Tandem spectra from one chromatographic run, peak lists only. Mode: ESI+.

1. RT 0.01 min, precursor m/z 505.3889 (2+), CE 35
m/z (Th) = 102.0668 103.8470 111.2138 112.0252 117.0904 118.0494 118.4318 123.4210 124.9975 127.2793 127.4964 129.1167 133.0853 137.4092 151.3270 155.0987 158.1093 173.4631 177.1115 199.1238 208.1031 221.1373 243.8931 288.5299 294.6769 309.1900 362.2222 362.7247 368.9646 378.1039 461.9404 530.9939 996.8417
INTENSITY = 9 8 8 9 11 8 9 9 10 9 8 8 96 9 11 15 10 100 42 15 12 29 11 12 12 17 45 13 14 12 12 13 15

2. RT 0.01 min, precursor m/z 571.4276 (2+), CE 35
m/z (Th) = 110.2622 112.9289 115.4444 117.0905 117.7135 117.7334 133.0853 134.0888 137.0664 142.2097 154.0932 169.7946 173.4609 177.1114 191.1933 202.1598 208.1396 221.1376 229.6508 247.3560 446.0543 514.3212 545.5428 563.4172 785.4911
INTENSITY = 6 6 8 9 7 6 95 15 8 9 8 10 100 59 9 9 10 23 9 9 12 11 11 14 17

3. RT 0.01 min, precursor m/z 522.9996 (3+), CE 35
m/z (Th) = 131.4009 133.0854 133.1517 138.5015 139.8253 142.2521 142.9871 150.0497 156.9690 160.8106 173.4626 175.3675 177.1113 179.5036 192.5304 198.0246 199.1239 221.1375 303.2932 410.7385 464.6960 530.3348 596.9647 639.9121 665.5667 677.0232 779.0648 814.5512 828.5175 947.4615 1245.1758 1268.5007 1323.5850
INTENSITY = 7 41 6 6 7 7 6 8 7 8 100 8 24 7 8 7 10 22 8 9 11 9 9 10 9 9 9 9 12 11 13 12 12

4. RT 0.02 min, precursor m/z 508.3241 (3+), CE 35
m/z (Th) = 133.0854 152.5557 166.3274 172.4634 173.4615 173.5945 177.1115 193.7747 199.1250 200.7600 221.1378 235.3036 239.1483 265.1631 299.2925 330.8648 336.2797 353.2165 379.0384 491.4299 1085.6880
INTENSITY = 60 10 9 11 100 10 37 11 11 9 21 11 18 13 11 12 11 17 12 58 13

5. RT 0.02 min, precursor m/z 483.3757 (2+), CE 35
m/z (Th) = 105.4172 109.1525 128.3295 133.0854 137.0412 145.0890 153.5363 173.1125 173.4623 177.1119 197.2802 224.3321 236.1640 283.1736 326.6234 335.3506 340.7100 412.7320 459.2778 610.9794 770.5612 812.7400 828.6937 862.3691
INTENSITY = 7 7 8 37 8 8 8 11 100 13 9 10 10 17 12 11 13 12 11 11 12 13 11 11

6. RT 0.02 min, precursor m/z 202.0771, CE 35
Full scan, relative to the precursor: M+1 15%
m/z (Th) = 63.0067 63.2159 65.7433 67.8697 74.5435 83.8171 86.5288 97.3202 103.6205 139.5971 147.3345 147.3448 147.3527 147.3632 147.3723 147.3821 159.9489 173.4627 202.0770
INTENSITY = 3 3 4 4 4 3 3 3 3 4 4 5 8 7 6 4 3 7 100

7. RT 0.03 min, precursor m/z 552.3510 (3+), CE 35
m/z (Th) = 155.6473 173.4591 177.1116 191.2005 199.1243 209.0518 209.0986 220.3686 221.1376 286.0563 318.4107 331.6527 430.0415 535.4555 855.0618 874.2246 1058.9801
INTENSITY = 10 100 33 10 15 11 11 12 30 11 11 12 12 55 13 14 14

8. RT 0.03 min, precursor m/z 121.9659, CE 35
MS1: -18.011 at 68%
m/z (Th) = 100.0772
INTENSITY = 100

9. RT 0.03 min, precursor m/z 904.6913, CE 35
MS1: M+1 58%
m/z (Th) = 117.0105 128.9633 133.0856 168.9990 194.9183 258.1469 298.9960 363.3145 371.3051 462.7730 779.5972 888.6652
INTENSITY = 39 46 100 50 50 60 72 58 73 63 70 78

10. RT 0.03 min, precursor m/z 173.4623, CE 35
m/z (Th) = 78.0192 110.0411 124.8607
INTENSITY = 78 77 100

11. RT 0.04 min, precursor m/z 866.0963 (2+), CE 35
m/z (Th) = 145.1187 148.1033 149.8183 170.2690 171.8864 173.4553 173.4648 226.9873 231.4151 244.9731 254.4671 287.2701 288.5561 297.8772 323.6846 342.5024 374.6629 406.3645 408.9785 455.1371
INTENSITY = 14 11 10 12 14 51 100 11 14 13 13 12 15 13 15 13 12 15 15 14

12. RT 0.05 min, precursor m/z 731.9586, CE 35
m/z (Th) = 86.9786 87.0440 89.0599 90.8969 133.0864 135.1278 177.1125 269.1799 397.0616 463.1142 463.9722 501.8170 611.1353
INTENSITY = 12 27 100 13 57 16 20 15 15 13 13 16 16

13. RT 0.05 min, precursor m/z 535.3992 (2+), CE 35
m/z (Th) = 103.1538 106.9970 109.5860 109.8513 110.1412 113.2898 115.8666 133.0853 140.8456 173.4594 177.1114 195.7361 197.0173 198.7503 351.7363 380.1342 491.4304 516.0575 648.7167
INTENSITY = 16 18 22 16 18 22 18 100 24 84 64 25 25 28 30 29 37 34 40

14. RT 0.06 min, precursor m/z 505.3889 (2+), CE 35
m/z (Th) = 100.7229 109.0375 109.2395 109.8218 109.8258 112.5728 112.7289 115.7894 117.6295 125.1556 130.0823 132.4827 133.0853 134.6338 139.1299 143.8611 144.0604 158.6299 162.7448 173.4583 173.4672 177.1114 221.1378 252.1981 287.9246 310.9462 338.3352 362.2221 362.7234 374.4292 488.8636 563.4756 591.3585 592.1436 767.8165 992.1372
INTENSITY = 7 8 8 9 10 8 9 8 9 8 8 9 85 9 10 8 9 11 11 100 20 54 34 11 12 13 12 32 20 13 14 13 16 13 13 14

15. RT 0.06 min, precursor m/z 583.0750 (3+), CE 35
m/z (Th) = 160.0726 162.2377 173.4629 174.7993 177.1115 182.3288 197.8098 221.1376 256.1364 334.0830 398.8665 417.0266 427.0824 538.5380 776.1651
INTENSITY = 10 9 100 9 18 10 10 16 11 13 12 14 13 35 13

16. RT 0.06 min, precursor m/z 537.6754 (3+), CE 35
m/z (Th) = 167.2507 173.4558 173.4654 177.1121 206.0906 221.1380 237.2063 238.5917 248.5346 282.2783 283.2812 297.8906 303.9068 343.5207 730.8336 732.1816 1158.2878
INTENSITY = 24 87 99 58 29 50 25 31 29 100 61 31 29 32 28 27 29

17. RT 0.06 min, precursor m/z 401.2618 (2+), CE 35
m/z (Th) = 89.0593 98.5817 100.5355 104.0178 105.3375 105.7580 106.3953 108.6885 115.5309 129.3589 133.0854 142.7067 144.3517 146.5301 147.3410 147.3499 147.3600 147.3695 147.3793 152.0099 171.2070 173.4628 202.3981 203.0289 232.1779 266.1426 302.3988 389.8516 583.3062 596.0577 755.3715
INTENSITY = 89 22 30 29 24 31 29 28 32 28 100 33 30 38 45 71 76 49 60 39 44 70 41 42 42 51 46 45 44 52 48

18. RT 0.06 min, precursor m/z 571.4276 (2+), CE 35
m/z (Th) = 116.7663 117.0905 117.2703 132.0249 133.0854 133.0902 146.1843 152.7367 153.5290 173.4635 177.1117 180.6975 183.4448 199.1250 200.6852 206.0257 219.0886 221.1371 228.3762 296.6173 325.0170 327.1989 358.5906 370.2943 376.3083 454.4661
INTENSITY = 9 15 9 11 98 15 9 10 10 100 38 10 12 25 11 14 12 21 11 13 13 13 15 13 13 15

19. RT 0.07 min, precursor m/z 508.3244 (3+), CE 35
m/z (Th) = 133.0854 141.5811 162.4165 169.9438 173.4599 177.1118 182.3490 188.8315 211.6022 221.1373 242.4017 247.0937 310.1175 365.6836 491.4310 496.7996 647.1810 1035.1226
INTENSITY = 55 8 9 10 100 29 8 10 10 22 11 9 10 10 58 13 12 13

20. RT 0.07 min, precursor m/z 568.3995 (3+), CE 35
m/z (Th) = 150.4764 161.1918 173.4559 173.4655 177.1117 185.8053 190.6241 194.5374 199.6320 221.1376 223.1489 261.5371 261.9041 269.9308 336.2755 364.7164 368.6502 491.2516 513.6638 551.4502 997.8295 1234.2745 1301.1499 1420.7321 1522.8563 1673.5468
INTENSITY = 21 19 99 100 29 20 22 21 21 31 23 22 26 30 22 23 27 30 23 50 27 26 28 28 32 30

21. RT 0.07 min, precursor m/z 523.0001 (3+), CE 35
m/z (Th) = 133.0373 133.0853 160.9051 173.4633 177.1115 198.1107 221.1377 231.6320 243.2524 258.4458 259.4792 266.3140 270.4749 294.8611 310.6175 315.1827 558.8211 629.7198 1247.0284
INTENSITY = 7 43 11 100 22 8 17 9 11 9 9 10 9 11 11 10 10 12 12

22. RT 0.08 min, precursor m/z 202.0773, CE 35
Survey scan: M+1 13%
m/z (Th) = 53.0577 60.8967 65.8879 65.9669 202.0770
INTENSITY = 3 3 3 3 100

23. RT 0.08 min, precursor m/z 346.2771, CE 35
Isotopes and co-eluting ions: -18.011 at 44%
m/z (Th) = 75.0257 90.0271 93.0362 115.1283 117.0725 230.0756 304.2297
INTENSITY = 51 13 100 17 46 15 65

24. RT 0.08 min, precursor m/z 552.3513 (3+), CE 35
m/z (Th) = 143.8762 173.4575 173.4668 176.5025 177.1114 193.4556 221.1371 232.2952 283.1741 535.4559 608.5576 790.7613 899.3804 1040.1079 1115.6494 1358.0314
INTENSITY = 10 100 36 12 51 17 20 16 18 58 17 16 17 19 17 20

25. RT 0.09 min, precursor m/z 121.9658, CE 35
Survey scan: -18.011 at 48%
m/z (Th) = 55.0183 55.0197 94.0649 107.8902
INTENSITY = 68 61 100 68

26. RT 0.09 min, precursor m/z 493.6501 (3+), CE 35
m/z (Th) = 133.0854 136.2181 141.8430 142.4891 142.6258 149.5703 173.4574 173.4668 177.1114 199.1256 220.0280 220.6623 221.1384 236.5954 300.3883 309.2864 335.3930 353.6406 381.8018 471.7946 520.6241 1093.2156 1173.9965
INTENSITY = 66 11 10 9 11 10 100 36 37 22 15 12 13 12 16 15 14 15 14 27 15 17 16

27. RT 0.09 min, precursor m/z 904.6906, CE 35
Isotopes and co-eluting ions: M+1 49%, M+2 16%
m/z (Th) = 98.0812 111.8420 131.9268 133.0854 189.8535 241.2407 360.6845 548.0132 621.6828 729.9601 742.4984 888.6643
INTENSITY = 34 40 53 100 57 69 70 69 67 66 62 99

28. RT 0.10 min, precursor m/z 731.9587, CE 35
m/z (Th) = 87.0441 89.0599 121.8958 123.1068 133.0864 177.1124 292.1325 366.7099 370.1189 468.4190 515.2039 629.7841 683.7577
INTENSITY = 23 100 17 17 54 23 17 17 22 17 17 18 16

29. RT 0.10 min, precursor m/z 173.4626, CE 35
m/z (Th) = 56.9557 62.9001 70.9020 85.8837 110.0278
INTENSITY = 90 100 79 76 79

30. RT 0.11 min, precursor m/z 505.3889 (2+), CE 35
m/z (Th) = 100.5203 102.0670 102.8508 103.6539 109.1158 119.2107 119.8784 122.1191 122.1472 133.0853 134.0885 169.5441 173.4508 173.4572 173.4660 173.4720 177.1115 188.0091 199.1253 221.1373 255.9954 362.2216 414.0435 503.3060 516.6403 591.3526 608.2508 697.2053 767.2249 992.7497
INTENSITY = 8 7 6 6 7 8 7 9 8 100 10 10 17 78 47 14 64 10 11 30 13 44 11 19 12 13 12 13 12 16

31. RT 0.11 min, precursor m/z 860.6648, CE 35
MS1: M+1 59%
m/z (Th) = 160.9956 173.1192 310.2785 492.0411 516.7584 560.2423
INTENSITY = 73 88 98 91 96 100

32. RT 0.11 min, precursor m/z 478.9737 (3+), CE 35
m/z (Th) = 127.3250 128.5650 133.0854 147.3338 147.3414 147.3505 147.3600 147.3698 147.3790 147.3860 154.4955 173.4567 173.4642 192.4896 230.1088 269.9219 383.2834 600.9644 703.5266
INTENSITY = 24 27 100 43 44 69 62 49 44 29 35 43 70 37 41 37 42 42 41

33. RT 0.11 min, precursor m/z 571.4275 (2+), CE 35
m/z (Th) = 108.1855 117.0904 133.0854 134.0885 136.4143 144.6802 154.7610 156.9375 161.3896 162.8430 173.4548 173.4639 177.1117 199.1245 229.6505 236.4978 385.3654 428.7613 439.3938 524.6230 650.9451 724.4284 817.6395 886.9026 949.7173 1034.3617
INTENSITY = 9 18 100 12 11 12 10 10 10 12 18 93 46 16 12 12 17 18 15 15 15 14 15 15 18 14

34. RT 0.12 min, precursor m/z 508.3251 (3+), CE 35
m/z (Th) = 133.0853 143.4248 144.1275 145.1418 149.2388 167.3832 173.4625 177.1116 185.0780 199.1244 221.1370 239.1481 245.7504 269.1517 275.5925 293.6158 474.1682 491.4297 590.5892 640.6787 656.9070
INTENSITY = 60 9 10 9 9 10 100 41 11 15 14 17 11 12 11 12 12 57 12 12 16

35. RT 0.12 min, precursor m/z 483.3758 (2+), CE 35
m/z (Th) = 99.6951 117.0907 120.0402 133.0853 134.5917 143.2436 164.6463 173.4552 173.4646 177.1114 182.3183 188.1797 283.1748 284.1776 294.0696 340.2084 432.1837 470.1541 626.2354 641.2577 710.2431
INTENSITY = 10 14 14 61 11 14 17 38 100 47 14 12 32 20 14 43 16 15 17 17 19

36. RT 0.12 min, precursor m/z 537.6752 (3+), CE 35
m/z (Th) = 161.3863 163.8300 173.4565 173.4661 177.1115 221.1374 248.1498 251.5090 282.2780 283.2822 293.4937 299.3046 312.5689 327.2039 347.4594 348.9301 368.7502 711.2797 1107.8928 1112.7089 1190.7649 1482.0957
INTENSITY = 23 23 100 94 65 39 29 27 56 63 30 33 29 36 29 30 28 30 27 36 34 34

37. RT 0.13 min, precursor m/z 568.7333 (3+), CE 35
m/z (Th) = 140.0345 173.4628 177.1113 238.4031 283.5720 468.2889 527.4305 542.3685 551.4494 601.0831 694.1730 700.2509 718.6588 861.9368 1022.9747 1335.3435 1673.5634
INTENSITY = 8 100 17 8 9 9 11 9 14 10 10 12 10 10 10 13 14

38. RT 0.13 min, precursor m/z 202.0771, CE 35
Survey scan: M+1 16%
m/z (Th) = 108.8748 123.9676 129.0839 161.0951 202.0770
INTENSITY = 4 4 3 3 100

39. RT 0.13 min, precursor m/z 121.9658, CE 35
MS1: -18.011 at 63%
m/z (Th) = 61.8966 94.0648 108.1077
INTENSITY = 64 100 65

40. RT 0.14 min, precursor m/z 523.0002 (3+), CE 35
m/z (Th) = 133.0853 148.7769 173.4633 177.1115 180.4605 181.6121 221.1375 247.8531 592.9156 766.8488 779.7260 805.1857 1208.9004 1505.0446
INTENSITY = 65 11 100 30 11 10 19 13 12 13 13 12 13 14

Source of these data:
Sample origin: Homo sapiens
Mass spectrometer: Obitrap ID-X Tribrid
Method: HILIC, positive ESI, metabolomics
Clinical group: deceased body donor
Time: 2-10 days (fresh, pre-placement)
Material: tibial bone
Decomposition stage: Fresh
Dataset: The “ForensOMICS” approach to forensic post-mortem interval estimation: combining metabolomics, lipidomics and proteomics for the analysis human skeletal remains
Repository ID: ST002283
